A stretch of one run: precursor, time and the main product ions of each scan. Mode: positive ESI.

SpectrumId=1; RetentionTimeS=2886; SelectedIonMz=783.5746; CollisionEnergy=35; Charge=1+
502.4128, int 100
521.4429, int 65
736.7695, int 37
520.6127, int 29
693.3442, int 25
643.3030, int 22
708.6403, int 20
447.1523, int 19
765.4487, int 18
766.6354, int 17

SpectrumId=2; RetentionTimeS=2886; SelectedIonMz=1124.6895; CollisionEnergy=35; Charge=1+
1066.6176, int 100
1065.8146, int 25
1106.7644, int 21
1106.1328, int 10
995.5488, int 8
1067.5984, int 4
1038.6838, int 4
1096.7974, int 3

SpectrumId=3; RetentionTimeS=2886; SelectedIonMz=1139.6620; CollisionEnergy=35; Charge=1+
1081.4866, int 100
1121.5961, int 38
1010.4805, int 4
1111.6357, int 4
1053.5776, int 3
1082.6111, int 3

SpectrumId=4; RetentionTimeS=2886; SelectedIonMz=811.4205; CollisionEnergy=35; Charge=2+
736.7861, int 100
680.3902, int 71
737.5146, int 35
788.3964, int 24
1165.5341, int 20
722.8321, int 13
1222.5581, int 10
666.6806, int 10
1164.7224, int 9
789.0638, int 8

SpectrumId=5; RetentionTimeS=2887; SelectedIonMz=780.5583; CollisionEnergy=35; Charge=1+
548.4762, int 100
500.4471, int 70
502.4376, int 69
697.5157, int 63
518.2144, int 37
639.9024, int 32
682.8235, int 23
737.6553, int 23
319.3602, int 23
680.8622, int 21

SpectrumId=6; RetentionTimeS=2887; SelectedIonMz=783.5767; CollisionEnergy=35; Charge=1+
520.1989, int 100
453.2241, int 87
521.3959, int 78
475.1454, int 66
503.4014, int 63
764.7969, int 60
762.8521, int 59
688.5557, int 46
560.5850, int 44
499.5006, int 40

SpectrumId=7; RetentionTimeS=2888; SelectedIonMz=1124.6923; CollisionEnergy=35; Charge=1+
1066.7122, int 100
1066.1060, int 50
1106.6946, int 34
995.5883, int 9
1067.5754, int 5
1096.5602, int 5
1038.5686, int 4
1105.8689, int 4
1062.5598, int 3
864.5067, int 2

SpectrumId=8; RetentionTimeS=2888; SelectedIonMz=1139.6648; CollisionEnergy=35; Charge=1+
1081.5232, int 100
1121.5856, int 40
1010.4517, int 4
1082.5912, int 4
1111.5680, int 3
1053.6093, int 3

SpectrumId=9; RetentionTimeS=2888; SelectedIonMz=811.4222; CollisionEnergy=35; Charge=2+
736.9273, int 100
680.2432, int 39
788.5469, int 20
1165.5376, int 15
681.0373, int 12
666.2335, int 10
722.8009, int 10
1164.6459, int 9
793.6520, int 8
1222.5474, int 7

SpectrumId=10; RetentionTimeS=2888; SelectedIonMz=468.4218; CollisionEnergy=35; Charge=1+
451.2566, int 100
283.2085, int 20
332.2769, int 17
135.1062, int 15
203.1753, int 14
189.1905, int 14
175.1958, int 13
426.3472, int 11
147.0687, int 10
133.0940, int 9

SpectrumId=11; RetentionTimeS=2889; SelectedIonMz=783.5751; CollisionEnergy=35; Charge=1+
502.4388, int 100
521.2899, int 59
650.2852, int 37
503.3538, int 35
763.2704, int 28
529.3966, int 22
698.6121, int 22
761.1331, int 21
765.7795, int 21
691.7512, int 19

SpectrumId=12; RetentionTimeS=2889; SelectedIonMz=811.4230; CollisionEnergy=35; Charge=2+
736.7632, int 100
680.2442, int 41
737.4683, int 32
1165.5945, int 17
788.3300, int 15
680.9438, int 15
666.2499, int 12
722.8604, int 9
1222.6049, int 8
793.6944, int 8

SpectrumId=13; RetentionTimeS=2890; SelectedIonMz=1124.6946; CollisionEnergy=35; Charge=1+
1066.6584, int 100
1065.8342, int 28
1106.6438, int 26
995.5981, int 7
1105.8728, int 6
1096.6721, int 4
1038.6147, int 3
1067.7542, int 3
994.6307, int 2
864.5977, int 2

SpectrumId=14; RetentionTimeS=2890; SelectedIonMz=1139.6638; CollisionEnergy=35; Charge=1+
1081.5066, int 100
1121.5955, int 38
1082.5520, int 3
1010.5353, int 3
1111.5723, int 3
1053.4972, int 2

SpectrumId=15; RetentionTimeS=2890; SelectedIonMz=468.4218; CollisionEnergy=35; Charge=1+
451.1865, int 100
283.2365, int 10
217.2185, int 8
191.1866, int 7
175.2036, int 7
201.1951, int 6
161.1806, int 6
159.1163, int 6
203.2050, int 6
173.1782, int 6

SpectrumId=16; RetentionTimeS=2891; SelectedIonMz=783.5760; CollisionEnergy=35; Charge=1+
502.3525, int 100
520.2891, int 99
499.4747, int 61
553.8316, int 51
521.0740, int 40
503.3397, int 35
317.0496, int 31
453.3946, int 26
429.3629, int 24
657.5377, int 21

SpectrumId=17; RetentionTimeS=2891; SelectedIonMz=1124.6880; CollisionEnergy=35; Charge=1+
1066.6204, int 100
1065.5836, int 58
1106.6644, int 26
1105.7256, int 13
995.5995, int 6
994.5997, int 5
1038.6223, int 4
1096.6772, int 3
1067.6428, int 3
1095.6003, int 2

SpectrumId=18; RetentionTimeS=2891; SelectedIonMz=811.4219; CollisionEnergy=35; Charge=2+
736.9011, int 100
680.4023, int 52
788.5555, int 19
1165.5363, int 16
722.9612, int 14
666.1650, int 11
793.5991, int 9
1164.4666, int 7
1066.4514, int 6
1222.5756, int 6

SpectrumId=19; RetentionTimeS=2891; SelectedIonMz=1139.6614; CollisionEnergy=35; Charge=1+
1081.5510, int 100
1121.5771, int 42
1010.5608, int 4
1111.5752, int 4
1053.5510, int 3
1082.6514, int 3

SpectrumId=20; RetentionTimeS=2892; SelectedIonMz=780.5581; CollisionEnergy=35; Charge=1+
502.4827, int 100
737.2761, int 73
520.3551, int 70
762.4186, int 39
319.1958, int 34
603.0760, int 31
698.5002, int 31
503.4620, int 30
648.1769, int 28
597.5350, int 28

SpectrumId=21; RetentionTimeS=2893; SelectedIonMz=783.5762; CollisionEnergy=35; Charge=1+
520.3721, int 100
502.5375, int 72
429.0905, int 53
453.2271, int 29
499.3604, int 27
319.2756, int 26
644.8976, int 25
503.5270, int 25
599.7018, int 17
630.8633, int 17

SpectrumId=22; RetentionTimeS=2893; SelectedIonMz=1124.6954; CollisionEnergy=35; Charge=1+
1066.6184, int 100
1106.4833, int 28
1065.7017, int 16
995.5719, int 6
1067.6012, int 5
1038.6134, int 4
864.5366, int 3
994.6888, int 2
1096.8513, int 2

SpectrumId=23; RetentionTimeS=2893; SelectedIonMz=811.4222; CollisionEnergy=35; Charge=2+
736.7701, int 100
680.2432, int 53
737.5706, int 32
788.5183, int 25
1165.4772, int 21
722.9548, int 20
680.9958, int 16
666.2660, int 13
793.6662, int 11
1222.5239, int 9

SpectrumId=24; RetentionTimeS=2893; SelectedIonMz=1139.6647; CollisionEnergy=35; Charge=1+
1081.5457, int 100
1121.5618, int 39
1010.5463, int 4
1082.5425, int 3
1111.6294, int 3
1053.4736, int 3
879.4336, int 2

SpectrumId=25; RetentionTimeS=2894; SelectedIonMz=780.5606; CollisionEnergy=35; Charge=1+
502.2429, int 100
500.3403, int 90
697.4269, int 62
443.3687, int 49
548.9545, int 45
613.0980, int 44
737.4037, int 35
661.8978, int 34
517.0858, int 33
755.7294, int 32

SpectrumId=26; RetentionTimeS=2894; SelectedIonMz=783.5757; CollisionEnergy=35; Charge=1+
428.8721, int 100
553.3942, int 69
521.3782, int 69
600.3884, int 63
393.0686, int 54
554.3779, int 44
431.2147, int 44
503.2708, int 41
502.3536, int 34
313.2849, int 29

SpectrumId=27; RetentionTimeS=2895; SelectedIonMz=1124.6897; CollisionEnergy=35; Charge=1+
1066.6559, int 100
1065.7656, int 40
1106.6564, int 29
995.6278, int 8
1105.7905, int 8
1038.6403, int 4
1096.6641, int 4
994.6132, int 3
1067.6287, int 3
864.4695, int 2

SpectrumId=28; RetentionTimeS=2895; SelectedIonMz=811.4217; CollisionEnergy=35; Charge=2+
736.7554, int 100
680.2216, int 53
737.4973, int 41
788.6061, int 32
666.5087, int 18
681.0179, int 17
1165.5304, int 16
722.8093, int 15
794.1243, int 10
1222.5659, int 10

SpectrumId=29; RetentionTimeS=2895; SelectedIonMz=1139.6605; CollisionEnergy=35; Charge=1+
1081.5488, int 100
1121.6096, int 40
1010.5358, int 4
1111.5836, int 3
1082.6104, int 3
1053.5354, int 2

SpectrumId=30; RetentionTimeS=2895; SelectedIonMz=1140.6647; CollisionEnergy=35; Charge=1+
1082.5640, int 100
1081.5695, int 62
1122.6235, int 38
1121.6309, int 23
1011.5149, int 4
1054.6208, int 3
1010.5273, int 3
1112.5530, int 3
1111.6096, int 2

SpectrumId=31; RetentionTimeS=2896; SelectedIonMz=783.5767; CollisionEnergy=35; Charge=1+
502.3379, int 100
503.4681, int 58
554.0276, int 33
523.2236, int 29
521.4839, int 26
504.3899, int 19
520.3860, int 18
453.2606, int 17
505.0686, int 17
270.1189, int 16

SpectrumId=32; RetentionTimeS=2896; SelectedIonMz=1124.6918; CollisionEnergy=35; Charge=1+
1066.6565, int 100
1106.6517, int 25
1065.8425, int 19
995.5792, int 7
1038.6729, int 4
1096.6018, int 4
1106.0288, int 3
1067.6467, int 3

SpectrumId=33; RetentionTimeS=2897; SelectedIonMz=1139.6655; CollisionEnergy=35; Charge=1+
1081.5121, int 100
1121.5645, int 38
1010.4700, int 4
1053.5479, int 3
1082.5111, int 3
1111.5830, int 2

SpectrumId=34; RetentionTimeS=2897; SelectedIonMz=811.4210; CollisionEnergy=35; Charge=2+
736.9180, int 100
680.3682, int 51
788.4849, int 18
1165.5177, int 15
666.2051, int 10
722.8561, int 8
793.6944, int 7
1164.5912, int 6
1222.5216, int 6
1066.4430, int 5

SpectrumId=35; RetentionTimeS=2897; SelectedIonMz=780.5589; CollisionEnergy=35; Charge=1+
502.3556, int 100
548.1639, int 86
697.3537, int 64
500.3425, int 61
520.4350, int 58
698.1464, int 57
518.3850, int 56
425.2722, int 54
737.1693, int 44
763.4516, int 43

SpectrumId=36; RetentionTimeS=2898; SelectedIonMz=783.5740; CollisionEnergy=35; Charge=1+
502.2372, int 100
521.4418, int 57
503.2711, int 51
765.0486, int 48
553.3284, int 38
595.5269, int 35
499.4600, int 34
520.4455, int 27
447.2084, int 25
762.3607, int 20

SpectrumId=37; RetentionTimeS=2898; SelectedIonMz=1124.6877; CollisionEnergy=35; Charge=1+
1066.5819, int 100
1106.6279, int 21
1065.5094, int 14
995.5554, int 6
1105.9011, int 5
1067.7003, int 4
1038.5933, int 4
1096.6863, int 3
864.4153, int 2

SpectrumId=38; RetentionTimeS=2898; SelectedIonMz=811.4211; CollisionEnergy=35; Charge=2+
736.7543, int 100
680.2020, int 49
737.4965, int 33
1165.4980, int 21
680.9449, int 20
666.2961, int 18
788.2850, int 15
722.8887, int 14
793.6468, int 12
1222.5433, int 10

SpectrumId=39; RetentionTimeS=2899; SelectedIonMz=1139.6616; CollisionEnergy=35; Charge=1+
1081.5748, int 100
1121.5793, int 38
1010.5519, int 4
1053.6400, int 2
1111.6440, int 2
1082.6339, int 2

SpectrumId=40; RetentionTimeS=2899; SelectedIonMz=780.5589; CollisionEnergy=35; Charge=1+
548.4250, int 100
697.4146, int 80
500.2156, int 60
502.3376, int 53
442.9935, int 45
763.2510, int 41
597.5383, int 26
762.2072, int 25
259.0607, int 24
600.8754, int 23

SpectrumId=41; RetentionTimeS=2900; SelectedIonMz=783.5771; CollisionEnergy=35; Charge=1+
521.2284, int 100
503.3814, int 89
502.2857, int 83
499.5123, int 80
747.3774, int 49
770.0497, int 49
556.0446, int 41
554.2241, int 33
505.4559, int 33
429.1805, int 29

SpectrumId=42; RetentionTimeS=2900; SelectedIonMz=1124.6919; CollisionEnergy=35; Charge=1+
1066.6029, int 100
1065.5857, int 39
1106.6311, int 21
1105.7500, int 11
995.5718, int 7
1038.5999, int 4
994.6211, int 3
1067.5995, int 3
1096.6218, int 3

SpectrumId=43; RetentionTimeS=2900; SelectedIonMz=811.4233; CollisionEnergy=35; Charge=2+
736.9295, int 100
680.2546, int 42
788.3065, int 15
680.9954, int 15
1165.5154, int 14
666.4776, int 13
722.8041, int 12
1222.5587, int 8
1164.5315, int 7
793.5906, int 7

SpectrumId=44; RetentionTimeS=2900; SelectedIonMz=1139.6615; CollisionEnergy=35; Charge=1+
1081.5488, int 100
1121.5964, int 39
1010.4792, int 4
1082.6946, int 4
1053.5479, int 3
1111.5178, int 2

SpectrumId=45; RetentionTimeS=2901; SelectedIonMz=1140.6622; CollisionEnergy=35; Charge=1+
1082.5625, int 100
1081.5513, int 57
1122.6042, int 41
1121.6415, int 23
1011.6359, int 4
1112.5767, int 3
1054.5582, int 3
1010.5918, int 2

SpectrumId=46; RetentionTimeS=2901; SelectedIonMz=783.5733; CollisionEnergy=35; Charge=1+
503.5068, int 100
520.3714, int 93
502.3357, int 67
522.3576, int 53
499.4822, int 50
506.3696, int 41
521.4812, int 39
504.5770, int 38
552.5775, int 36
373.2522, int 30

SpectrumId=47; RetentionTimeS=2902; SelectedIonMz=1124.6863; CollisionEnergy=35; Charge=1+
1066.6217, int 100
1065.6699, int 45
1106.6842, int 23
1105.8254, int 13
995.7406, int 7
1038.6643, int 4
994.6521, int 3
1096.7240, int 3
1067.6313, int 2
864.5259, int 2

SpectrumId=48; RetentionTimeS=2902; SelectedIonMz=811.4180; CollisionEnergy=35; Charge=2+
736.9859, int 100
680.4109, int 54
788.5110, int 19
1165.5179, int 15
666.2581, int 14
736.3532, int 11
722.8255, int 10
793.6941, int 8
1164.5454, int 8
1222.5681, int 7

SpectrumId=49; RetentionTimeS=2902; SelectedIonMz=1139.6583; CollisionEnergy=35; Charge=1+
1081.5239, int 100
1121.5736, int 36
1111.5419, int 3
1010.5741, int 3
1053.5247, int 3
1082.6215, int 2

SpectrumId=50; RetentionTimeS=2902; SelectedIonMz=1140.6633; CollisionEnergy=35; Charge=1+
1082.6045, int 100
1081.5955, int 57
1122.5579, int 43
1121.5566, int 22
1011.5613, int 5
1054.5847, int 3
1010.5607, int 2
1112.6431, int 2
1083.5537, int 2

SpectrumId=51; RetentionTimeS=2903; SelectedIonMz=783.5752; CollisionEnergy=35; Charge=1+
502.2596, int 100
520.2968, int 78
554.1760, int 64
503.3102, int 62
521.4246, int 48
747.4113, int 29
603.5767, int 20
599.6779, int 17
575.4824, int 17
574.6794, int 16

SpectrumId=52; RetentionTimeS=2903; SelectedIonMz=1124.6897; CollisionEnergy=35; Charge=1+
1066.6631, int 100
1106.6825, int 26
1065.8378, int 18
995.6213, int 9
1106.0641, int 6
1038.4419, int 5
1067.5886, int 3
864.4840, int 2
1096.6606, int 2
1062.6433, int 2

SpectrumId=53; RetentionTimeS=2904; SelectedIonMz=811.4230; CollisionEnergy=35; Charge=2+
736.9351, int 100
680.2034, int 38
1165.5796, int 16
788.3267, int 14
666.2272, int 11
680.9739, int 11
722.7610, int 9
793.6194, int 8
1222.6091, int 7
1164.6052, int 7

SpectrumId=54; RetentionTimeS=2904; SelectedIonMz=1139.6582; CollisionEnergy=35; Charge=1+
1081.5309, int 100
1121.5571, int 39
1010.5116, int 5
1082.5796, int 4
1053.6023, int 3
1111.4910, int 3

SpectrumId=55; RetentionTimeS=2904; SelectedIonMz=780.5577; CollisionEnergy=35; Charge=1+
548.0997, int 100
697.4138, int 59
502.4160, int 45
425.0977, int 18
500.5012, int 14
763.2619, int 14
720.6570, int 12
722.3570, int 12
734.6165, int 11
700.1479, int 10

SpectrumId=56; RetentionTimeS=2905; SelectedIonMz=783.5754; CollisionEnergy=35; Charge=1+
502.2969, int 100
520.4149, int 69
521.3521, int 47
553.6907, int 43
651.2629, int 34
700.9410, int 33
718.1490, int 29
503.0565, int 25
523.4023, int 25
765.5130, int 22

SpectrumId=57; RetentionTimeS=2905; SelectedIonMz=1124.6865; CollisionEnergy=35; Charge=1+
1066.5447, int 100
1106.5323, int 23
995.6039, int 7
1067.5759, int 5
1038.6057, int 3
1096.5468, int 2

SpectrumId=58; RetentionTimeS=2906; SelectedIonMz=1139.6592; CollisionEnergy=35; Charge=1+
1081.5195, int 100
1121.5616, int 37
1010.4987, int 5
1053.5699, int 3
1111.6770, int 3
1082.5771, int 2

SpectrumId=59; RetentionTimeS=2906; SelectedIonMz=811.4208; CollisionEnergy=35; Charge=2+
736.9009, int 100
680.4342, int 41
788.5128, int 19
1165.4934, int 14
722.7802, int 11
666.1940, int 11
1164.4688, int 7
679.7546, int 6
1066.4679, int 6
1222.4669, int 6

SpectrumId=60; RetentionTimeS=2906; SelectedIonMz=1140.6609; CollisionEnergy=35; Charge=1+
1082.5684, int 100
1081.6299, int 59
1122.5679, int 40
1121.5730, int 19
1011.5256, int 4
1112.5698, int 3
1054.7236, int 3
1010.4460, int 3
1053.7349, int 2

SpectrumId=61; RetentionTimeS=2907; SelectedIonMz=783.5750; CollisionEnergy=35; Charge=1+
502.4811, int 100
553.4672, int 68
544.1519, int 60
537.4686, int 58
521.4524, int 52
750.9608, int 50
503.4155, int 48
644.9760, int 36
600.3691, int 32
727.5002, int 30

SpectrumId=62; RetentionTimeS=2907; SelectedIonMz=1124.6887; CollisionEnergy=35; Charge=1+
1066.5809, int 100
1065.5717, int 32
1106.6271, int 25
1105.7339, int 7
995.6504, int 6
1038.6454, int 4
1096.7584, int 4
994.5746, int 3
1067.5862, int 2

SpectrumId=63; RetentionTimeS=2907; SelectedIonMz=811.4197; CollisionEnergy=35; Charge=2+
736.9645, int 100
680.5126, int 41
788.4503, int 20
1165.5338, int 16
679.9089, int 15
666.2452, int 14
722.9941, int 13
1066.4973, int 8
794.1069, int 8
1166.4626, int 6

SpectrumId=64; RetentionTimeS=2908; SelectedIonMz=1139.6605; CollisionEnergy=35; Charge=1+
1081.5785, int 100
1121.6053, int 39
1010.6201, int 3
1053.5203, int 3
1082.5913, int 3
1111.5752, int 3

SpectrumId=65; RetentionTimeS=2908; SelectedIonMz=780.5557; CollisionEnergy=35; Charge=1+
548.1067, int 100
500.3256, int 91
549.2347, int 57
763.4249, int 42
502.3683, int 29
572.5492, int 26
520.3581, int 26
597.7398, int 25
697.5519, int 24
764.8771, int 22

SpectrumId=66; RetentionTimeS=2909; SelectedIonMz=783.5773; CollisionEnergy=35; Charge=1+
553.8154, int 100
502.4769, int 68
503.4003, int 58
521.3564, int 55
532.7869, int 33
566.2515, int 32
373.4124, int 29
520.5460, int 25
506.4498, int 23
679.7513, int 22

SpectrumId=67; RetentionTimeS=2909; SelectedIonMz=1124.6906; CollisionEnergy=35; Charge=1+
1066.5890, int 100
1065.5989, int 35
1106.6472, int 24
1105.7668, int 10
995.6091, int 7
1038.6072, int 4
1096.6158, int 4
994.6494, int 3
1067.4932, int 2
864.5370, int 2

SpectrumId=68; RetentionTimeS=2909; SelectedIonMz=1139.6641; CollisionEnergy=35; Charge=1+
1081.5555, int 100
1121.5901, int 37
1010.4802, int 4
1053.5663, int 3
1111.5972, int 3
1082.5057, int 3

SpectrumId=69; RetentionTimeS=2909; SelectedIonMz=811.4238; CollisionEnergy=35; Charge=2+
736.7388, int 100
680.2087, int 67
737.4695, int 56
1165.5071, int 28
788.4999, int 27
680.9924, int 22
722.7811, int 18
1164.5364, int 12
728.0945, int 11
666.4099, int 9

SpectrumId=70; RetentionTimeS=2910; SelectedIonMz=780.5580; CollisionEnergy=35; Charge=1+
548.6948, int 100
500.3898, int 59
518.3464, int 52
721.4649, int 47
597.5173, int 37
763.5635, int 31
697.2872, int 30
757.3453, int 28
691.4538, int 24
492.1731, int 23

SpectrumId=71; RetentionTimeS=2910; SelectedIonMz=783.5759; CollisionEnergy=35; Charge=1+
553.7818, int 100
502.5716, int 89
499.5446, int 58
519.9397, int 56
599.6155, int 48
727.3898, int 40
317.3565, int 30
521.4410, int 27
765.0466, int 24
615.7087, int 23

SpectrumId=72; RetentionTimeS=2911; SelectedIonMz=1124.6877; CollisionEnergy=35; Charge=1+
1066.5972, int 100
1106.6489, int 27
1065.7019, int 25
995.6608, int 8
1105.8380, int 7
1096.7327, int 4
1038.6407, int 4
1067.6802, int 4

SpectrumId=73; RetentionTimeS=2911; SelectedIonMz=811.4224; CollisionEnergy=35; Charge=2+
736.7681, int 100
680.6426, int 43
737.4722, int 32
788.4498, int 22
1165.5320, int 20
679.9967, int 19
723.0383, int 14
666.5919, int 13
793.5958, int 11
1164.5361, int 9

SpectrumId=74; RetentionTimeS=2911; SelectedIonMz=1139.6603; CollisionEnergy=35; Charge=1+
1081.5059, int 100
1121.5614, int 40
1010.5438, int 4
1082.6161, int 4
1053.5613, int 3
1111.6023, int 3

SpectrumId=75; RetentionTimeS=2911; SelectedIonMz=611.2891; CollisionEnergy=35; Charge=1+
450.2441, int 100
399.2434, int 83
449.2411, int 62
398.2288, int 61
579.2557, int 37
397.2320, int 36
448.2021, int 17
195.0464, int 13
438.2446, int 12
367.2033, int 12

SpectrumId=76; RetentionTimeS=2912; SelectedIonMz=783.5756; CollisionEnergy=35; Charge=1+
503.0357, int 100
520.2497, int 62
453.2004, int 61
765.2443, int 31
622.4107, int 30
521.3246, int 28
522.7997, int 27
763.5205, int 22
441.3466, int 20
573.4212, int 17

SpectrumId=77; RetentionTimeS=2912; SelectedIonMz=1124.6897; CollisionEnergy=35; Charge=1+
1066.5270, int 100
1106.5388, int 25
995.6208, int 5
1038.4615, int 3
1096.7849, int 3
864.5220, int 2

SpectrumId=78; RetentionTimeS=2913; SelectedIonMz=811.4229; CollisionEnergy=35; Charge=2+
737.0659, int 100
680.2242, int 40
788.4919, int 22
666.3547, int 16
736.4365, int 15
680.9797, int 15
1165.4746, int 12
722.8365, int 11
794.0728, int 10
1066.5264, int 8

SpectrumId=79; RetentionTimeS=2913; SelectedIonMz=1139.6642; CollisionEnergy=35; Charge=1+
1081.5748, int 100
1121.5842, int 41
1010.6323, int 4
1082.5234, int 4
1053.4915, int 3
1111.6553, int 2

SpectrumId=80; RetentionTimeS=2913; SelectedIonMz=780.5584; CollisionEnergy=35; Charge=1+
697.4009, int 100
644.3265, int 68
500.5280, int 65
548.8347, int 64
520.4195, int 58
503.3558, int 55
502.1510, int 52
481.4566, int 44
296.8547, int 32
559.0693, int 30

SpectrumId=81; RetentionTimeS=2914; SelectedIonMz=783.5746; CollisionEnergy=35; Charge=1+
521.4070, int 100
502.5324, int 59
520.2628, int 54
501.6964, int 53
553.9341, int 48
737.4102, int 34
503.2938, int 33
600.6099, int 27
727.4924, int 25
295.3228, int 24

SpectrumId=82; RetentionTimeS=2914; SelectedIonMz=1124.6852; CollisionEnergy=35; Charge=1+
1066.6102, int 100
1106.6349, int 23
1065.5992, int 10
995.5457, int 7
1038.5803, int 5
1067.5093, int 4
1096.6619, int 4
1105.9835, int 4

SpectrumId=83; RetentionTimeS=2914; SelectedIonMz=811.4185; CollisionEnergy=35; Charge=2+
737.0558, int 100
680.2170, int 47
736.4343, int 24
788.5513, int 23
1165.5553, int 16
666.4583, int 14
722.7661, int 12
793.6119, int 12
680.9722, int 12
1164.6392, int 9

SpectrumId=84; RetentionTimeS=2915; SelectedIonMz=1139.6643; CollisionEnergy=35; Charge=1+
1081.5308, int 100
1121.5577, int 37
1010.4980, int 4
1053.5750, int 3
1082.5060, int 3
1111.5964, int 2

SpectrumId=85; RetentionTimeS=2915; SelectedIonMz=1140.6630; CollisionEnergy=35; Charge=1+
1082.5706, int 100
1081.5790, int 94
1122.5974, int 41
1121.5922, int 34
1010.5095, int 4
1011.5986, int 4
1054.6056, int 3
1111.5990, int 3
1053.5933, int 2
1112.5944, int 2

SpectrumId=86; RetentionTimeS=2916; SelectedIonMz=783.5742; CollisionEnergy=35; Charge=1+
503.5995, int 100
520.9451, int 98
520.1483, int 96
317.3576, int 95
502.9534, int 67
393.1515, int 61
694.9674, int 56
523.5189, int 48
331.0891, int 37
531.4785, int 37

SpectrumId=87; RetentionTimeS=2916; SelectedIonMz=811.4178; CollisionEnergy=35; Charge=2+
736.7915, int 100
680.5097, int 54
737.4796, int 41
788.5095, int 23
722.9257, int 20
1165.5353, int 19
666.3786, int 18
793.6556, int 12
679.8356, int 11
1222.5132, int 9

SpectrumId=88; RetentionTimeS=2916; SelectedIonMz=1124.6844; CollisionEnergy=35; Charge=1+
1066.6504, int 100
1065.7822, int 36
1106.6224, int 23
1105.7972, int 8
995.6157, int 6
1067.6873, int 4
1096.7627, int 3
1038.7041, int 2
864.6229, int 2
994.6472, int 2

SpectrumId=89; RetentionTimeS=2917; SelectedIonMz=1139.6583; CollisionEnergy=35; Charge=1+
1081.5144, int 100
1121.5796, int 41
1010.5148, int 5
1111.6268, int 3
1053.5286, int 3
1082.7532, int 2
914.5461, int 2

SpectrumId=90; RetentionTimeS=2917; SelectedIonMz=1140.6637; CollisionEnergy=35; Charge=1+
1082.5737, int 100
1081.5786, int 77
1122.5333, int 40
1121.5535, int 27
1011.6125, int 4
1010.4813, int 3
1054.6315, int 3
1112.5948, int 3
1111.6165, int 3
1053.7100, int 2

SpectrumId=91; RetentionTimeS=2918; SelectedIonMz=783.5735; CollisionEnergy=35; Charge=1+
503.3328, int 100
502.2220, int 71
499.3893, int 60
431.3564, int 56
521.3524, int 45
505.2059, int 44
574.4609, int 34
453.3370, int 34
599.0173, int 33
373.2224, int 31

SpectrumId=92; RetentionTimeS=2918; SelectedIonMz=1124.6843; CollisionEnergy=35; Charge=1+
1066.6099, int 100
1065.5763, int 64
1106.6246, int 26
1105.6614, int 12
995.5739, int 6
994.5264, int 4
1038.6050, int 4
1096.7079, int 3
1067.7144, int 3
864.4553, int 2

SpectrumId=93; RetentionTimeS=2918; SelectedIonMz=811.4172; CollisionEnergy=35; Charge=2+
736.7954, int 100
680.3680, int 64
737.4429, int 35
788.4807, int 29
1165.5100, int 20
666.5646, int 19
722.9443, int 16
1066.5748, int 9
794.1210, int 9
728.2474, int 9

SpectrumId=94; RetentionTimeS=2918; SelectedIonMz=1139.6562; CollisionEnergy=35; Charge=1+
1081.5643, int 100
1121.5630, int 39
1010.4817, int 3
1111.5830, int 3
1053.6155, int 2
1082.5632, int 2

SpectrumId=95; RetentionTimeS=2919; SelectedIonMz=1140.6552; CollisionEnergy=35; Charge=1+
1082.5658, int 100
1081.5710, int 56
1122.5955, int 39
1121.6287, int 20
1011.5219, int 4
1054.6265, int 3
1112.7126, int 3
1010.4858, int 3

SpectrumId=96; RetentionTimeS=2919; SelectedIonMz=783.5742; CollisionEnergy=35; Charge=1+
553.3730, int 100
503.3785, int 48
520.3917, int 35
502.2557, int 31
521.2403, int 30
751.2721, int 14
430.8164, int 13
584.1000, int 13
681.7474, int 13
453.4813, int 13

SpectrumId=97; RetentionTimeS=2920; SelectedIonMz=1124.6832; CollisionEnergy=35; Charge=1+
1066.6195, int 100
1065.6335, int 54
1106.6128, int 25
1105.6519, int 11
995.6731, int 6
994.8093, int 6
1038.6455, int 4
1096.6169, int 4
1067.5527, int 3
1095.7059, int 2

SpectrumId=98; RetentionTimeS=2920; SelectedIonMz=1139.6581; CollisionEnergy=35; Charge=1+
1081.5526, int 100
1121.5725, int 37
1010.4805, int 4
1053.5360, int 3
1111.5496, int 3
1082.5598, int 3

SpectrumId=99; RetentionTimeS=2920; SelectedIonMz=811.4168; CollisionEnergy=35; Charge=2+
736.7824, int 100
680.2591, int 53
737.4968, int 36
788.4348, int 31
1165.5221, int 18
722.8346, int 16
680.9623, int 15
666.5076, int 14
1222.5887, int 11
793.6982, int 9

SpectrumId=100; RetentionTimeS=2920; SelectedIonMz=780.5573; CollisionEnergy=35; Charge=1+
697.4236, int 100
500.4174, int 70
639.6945, int 55
762.5661, int 42
548.2712, int 39
502.1386, int 36
737.4407, int 29
520.4041, int 21
618.5335, int 21
763.4341, int 19

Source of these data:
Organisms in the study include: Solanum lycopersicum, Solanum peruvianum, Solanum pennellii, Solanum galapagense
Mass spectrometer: LTQ-FT (Thermo Fisher Scientific)
Sample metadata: organism: Solanum peruvianum; cultivar: LA0372; tissue: fruit
Dataset: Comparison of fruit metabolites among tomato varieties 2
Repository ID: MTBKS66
